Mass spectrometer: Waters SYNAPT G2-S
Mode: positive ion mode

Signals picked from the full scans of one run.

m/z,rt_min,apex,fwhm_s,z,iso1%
295.152,2.52,1.5e3,24,-,-
184.097,2.52,1.2e3,29,-,-
201.164,2.52,9.7e2,100,-,-
161.133,2.52,9.4e2,65,-,-
314.138,2.60,2.2e3,17,-,-
159.117,2.60,1.8e3,54,-,-
131.086,2.60,1.5e3,94,-,-
123.118,2.60,1.3e3,45,-,-
255.121,2.60,1.2e3,41,-,-
109.102,2.60,9.8e2,20,-,-
195.101,2.60,9.3e2,25,-,-
219.138,2.60,8.8e2,77,-,-
177.091,2.60,8.3e2,57,-,-
273.112,2.60,6.3e2,32,-,-
172.976,2.66,2.1e3,17,-,-
331.136,2.66,1.9e3,20,-,-
281.135,2.66,1.5e3,29,-,-
267.157,2.66,1.4e3,25,-,-
354.134,2.66,1.3e3,52,-,-
405.115,2.66,1.3e3,50,-,-
453.173,2.66,9.6e2,45,-,-
471.180,2.66,8.7e2,40,-,-
339.144,2.66,7.2e2,32,-,-
211.095,2.74,2.3e3,21,-,-
163.112,2.88,1.3e3,44,-,-
237.111,2.88,1.1e3,45,-,-
377.084,2.88,8.4e2,25,-,-
291.120,2.94,1.6e3,20,-,-
297.129,2.94,7.6e2,44,-,-
441.144,2.94,5.2e2,40,-,-
194.119,3.00,2.2e3,20,-,-
289.111,3.00,2.2e3,12,-,-
265.119,3.00,1.7e3,37,-,-
222.112,3.00,1.1e3,32,-,-
282.222,3.00,4.5e2,45,-,-
227.126,3.08,1.7e3,25,-,-
385.184,3.08,1.3e3,24,-,-
253.143,3.08,1.1e3,57,-,-
343.135,3.08,1.0e3,37,-,-
339.178,3.08,8.3e2,21,-,-
